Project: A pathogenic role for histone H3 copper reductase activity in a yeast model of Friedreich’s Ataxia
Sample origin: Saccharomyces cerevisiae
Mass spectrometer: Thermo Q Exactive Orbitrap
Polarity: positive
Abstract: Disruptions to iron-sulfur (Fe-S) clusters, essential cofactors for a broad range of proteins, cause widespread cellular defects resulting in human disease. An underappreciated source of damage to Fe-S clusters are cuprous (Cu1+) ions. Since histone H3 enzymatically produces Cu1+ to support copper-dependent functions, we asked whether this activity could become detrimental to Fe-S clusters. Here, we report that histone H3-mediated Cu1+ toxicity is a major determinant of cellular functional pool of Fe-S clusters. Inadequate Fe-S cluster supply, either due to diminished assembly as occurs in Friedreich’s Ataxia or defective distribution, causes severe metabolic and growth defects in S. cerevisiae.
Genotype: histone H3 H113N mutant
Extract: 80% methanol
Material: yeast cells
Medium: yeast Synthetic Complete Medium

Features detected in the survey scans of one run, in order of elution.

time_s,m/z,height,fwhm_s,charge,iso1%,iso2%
385,269.088,1.7e5,33,-,-,-
385,123.078,1.7e5,61,-,-,-
385,432.237,1.6e5,45,-,-,-
385,268.104,9.1e4,39,-,-,-
388,347.229,1.0e6,18,1,14,-
388,323.127,9.7e5,15,-,-,-
388,188.035,7.7e5,15,-,-,-
388,354.169,7.1e5,18,-,-,-
388,380.148,6.7e5,15,-,-,-
388,293.080,6.7e5,15,-,-,-
388,327.148,5.8e5,53,-,-,-
388,166.030,4.1e5,15,-,-,-
388,247.173,3.9e5,21,2,42,-
388,165.996,3.6e5,9,-,-,-
388,350.102,3.1e5,15,-,-,-
388,137.046,2.7e5,56,-,-,-
388,144.102,2.7e5,52,-,-,-
388,198.088,2.5e5,21,-,-,-
388,333.192,2.2e5,18,-,-,-
388,277.150,1.9e5,21,-,-,-
388,148.043,1.7e5,21,-,-,-
388,72.082,1.6e5,18,-,-,-
388,285.075,1.4e5,36,-,-,-
388,371.167,1.4e5,27,-,-,-
388,393.234,1.2e5,12,-,-,-
388,133.032,1.1e5,36,-,-,-
388,273.156,1.1e5,12,-,-,-
388,257.150,1.0e5,33,-,-,-
388,170.096,1.0e5,39,-,-,-
388,207.159,6.6e4,33,-,-,-
391,149.027,1.0e6,15,-,-,-
391,377.141,1.0e6,12,-,-,-
391,411.227,1.0e6,12,1,20,-
391,318.177,6.1e5,18,-,-,-
391,163.042,5.0e5,12,-,-,-
391,192.087,4.7e5,12,-,-,-
391,167.053,3.9e5,12,-,-,-
391,596.216,2.1e5,15,-,-,-
391,416.205,1.9e5,12,-,-,-
391,286.121,1.6e5,67,-,-,-
391,362.101,1.3e5,36,-,-,-
391,383.218,9.7e4,39,-,-,-
391,171.077,6.1e4,15,-,-,-
394,357.129,1.2e6,15,-,-,-
394,375.224,1.2e6,18,1,15,-
394,290.171,1.0e6,15,1,11,-
394,457.268,7.6e5,15,-,-,-
394,255.108,6.1e5,24,-,-,-
394,358.171,3.8e5,12,-,-,-
394,376.146,3.6e5,12,-,-,-
394,286.092,3.4e5,15,-,-,-
394,323.117,3.4e5,30,-,-,-
394,450.292,3.2e5,12,-,-,-
394,287.135,3.1e5,15,-,-,-
394,434.297,2.9e5,21,-,-,-
394,315.158,2.7e5,15,-,-,-
394,275.184,2.1e5,21,-,-,-
394,361.198,1.9e5,24,-,-,-
394,116.068,1.7e5,26,-,-,-
394,419.213,1.6e5,12,-,-,-
394,159.113,8.2e4,41,-,-,-
397,277.089,1.1e6,24,-,-,-
397,344.181,3.4e5,35,-,-,-
397,403.230,2.7e5,30,-,-,-
397,372.133,2.5e5,12,-,-,-
397,144.982,2.5e5,45,-,-,-
397,301.151,2.2e5,18,-,-,-
397,389.239,2.0e5,41,-,-,-
397,146.027,2.0e5,58,-,-,-
397,84.081,2.0e5,41,-,-,-
397,400.244,1.9e5,50,-,-,-
397,143.610,1.8e5,12,-,-,-
397,488.176,1.7e5,18,-,-,-
397,315.203,1.4e5,12,-,-,-
397,163.098,1.4e5,33,-,-,-
397,293.063,1.1e5,18,-,-,-
397,479.282,8.0e4,12,-,-,-
400,386.165,1.4e6,12,-,-,-
400,206.045,1.3e6,15,-,-,-
400,132.048,8.0e5,21,-,-,-
400,132.081,6.3e5,21,-,-,-
400,383.240,4.8e5,15,-,-,-
400,132.086,3.2e5,12,-,-,-
400,398.130,3.1e5,18,-,-,-
400,139.098,3.0e5,47,-,-,-
400,132.045,2.9e5,12,-,-,-
400,192.124,2.6e5,21,-,-,-
400,309.156,2.5e5,36,-,-,-
400,309.153,2.0e5,18,-,-,-
400,309.194,1.9e5,29,-,-,-
400,309.282,1.8e5,33,-,-,-
400,239.139,1.5e5,47,-,-,-
400,140.053,1.5e5,30,-,-,-
400,503.145,1.4e5,15,-,-,-
400,197.090,1.0e5,12,-,-,-
400,285.610,1.0e5,27,-,-,-
400,289.085,9.8e4,21,-,-,-
400,387.188,9.5e4,12,-,-,-
403,132.082,1.4e6,9,-,-,-
403,132.060,1.1e6,12,-,-,-
403,86.061,1.0e6,15,-,-,-
403,132.062,7.7e5,12,-,-,-
403,132.025,7.3e5,12,-,-,-
403,445.182,5.0e5,12,-,-,-
403,331.209,4.7e5,15,-,-,-
403,132.072,3.7e5,15,-,-,-
403,132.052,3.5e5,12,-,-,-
403,132.058,3.1e5,15,-,-,-
403,330.166,2.9e5,18,-,-,-
403,309.197,2.8e5,41,-,-,-
403,114.068,2.8e5,12,-,-,-
403,132.056,2.8e5,15,-,-,-
403,212.084,2.2e5,18,-,-,-
403,233.150,2.1e5,15,-,-,-
403,132.074,2.1e5,15,-,-,-
403,283.174,1.9e5,36,-,-,-
403,334.161,1.8e5,29,-,-,-
403,169.097,1.2e5,41,-,-,-
403,149.129,1.2e5,21,-,-,-
403,375.187,1.1e5,24,-,-,-
406,402.144,5.3e5,32,1,15,-
406,194.085,4.4e5,53,-,-,-
406,278.153,3.4e5,15,-,-,-
406,504.209,3.1e5,15,-,-,-
406,306.159,2.9e5,15,-,-,-
406,115.039,2.6e5,15,-,-,-
406,288.167,2.3e5,24,-,-,-
406,474.268,1.7e5,24,-,-,-
406,440.262,1.6e5,29,-,-,-
406,256.090,1.5e5,18,-,-,-
406,416.250,1.1e5,12,-,-,-
406,155.082,1.0e5,18,-,-,-
406,226.080,1.0e5,12,-,-,-
406,467.225,1.0e5,15,-,-,-
406,77.284,8.9e4,33,-,-,-
406,142.086,7.6e4,21,-,-,-
409,314.144,1.2e6,15,-,-,-
409,429.155,8.9e5,21,1,20,-
409,441.039,7.2e5,15,-,-,-
409,318.166,6.6e5,21,1,15,-
409,371.145,6.5e5,18,-,-,-
409,221.042,5.2e5,21,-,-,-
409,260.124,4.8e5,15,-,-,-
409,387.147,4.2e5,15,-,-,-
409,165.100,3.6e5,15,-,-,-
409,129.055,2.9e5,15,-,-,-
409,395.133,2.9e5,21,-,-,-
409,197.103,2.3e5,15,-,-,-
409,148.595,2.1e5,18,-,-,-
409,186.076,2.0e5,12,-,-,-
409,164.092,2.0e5,18,-,-,-
409,337.169,1.9e5,29,-,-,-
409,237.637,1.8e5,15,-,-,-
409,278.135,1.6e5,15,-,-,-
409,498.482,1.4e5,36,-,-,-
409,297.117,1.1e5,15,-,-,-
409,313.162,1.1e5,27,-,-,-
409,167.082,9.8e4,36,-,-,-
409,361.172,8.8e4,21,-,-,-
409,191.128,8.7e4,15,-,-,-
409,361.117,8.5e4,24,-,-,-
409,168.069,7.8e4,15,-,-,-
409,246.082,6.4e4,18,-,-,-
412,230.114,1.4e6,36,1,10,-
412,200.113,1.2e6,18,-,-,-
412,810.133,1.1e6,12,1,26,-
412,231.145,1.0e6,12,-,-,-
412,163.071,1.0e6,15,-,-,-
412,279.101,6.2e5,18,-,-,-
412,159.077,6.0e5,18,-,-,-
412,264.108,5.7e5,15,-,-,-
412,165.076,5.7e5,15,-,-,-
412,147.065,3.9e5,15,-,-,-
412,277.085,3.4e5,12,-,-,-
412,334.140,2.9e5,12,-,-,-
412,300.130,2.8e5,20,-,-,-
412,175.119,2.7e5,50,-,-,-
412,254.069,2.5e5,12,-,-,-
412,88.076,2.5e5,29,-,-,-
412,416.156,2.3e5,15,-,-,-
412,283.139,2.2e5,42,-,-,-
412,298.097,2.2e5,39,-,-,-
412,446.261,2.1e5,15,-,-,-
412,390.178,2.1e5,12,-,-,-
412,285.128,1.9e5,78,-,-,-
412,194.118,1.7e5,47,-,-,-
412,212.013,1.5e5,35,-,-,-
412,111.044,1.5e5,12,-,-,-
412,269.161,1.5e5,29,-,-,-
412,387.089,1.3e5,12,-,-,-
412,263.096,1.1e5,39,-,-,-
412,415.185,1.1e5,15,-,-,-
412,324.101,9.6e4,12,-,-,-
415,124.087,1.4e6,70,-,-,-
415,102.055,1.3e6,12,-,-,-
415,235.640,1.2e6,17,2,26,-
415,303.203,1.0e6,15,1,15,-
415,134.081,1.0e6,15,-,-,-
415,163.054,8.5e5,67,-,-,-
415,234.077,7.4e5,24,-,-,-
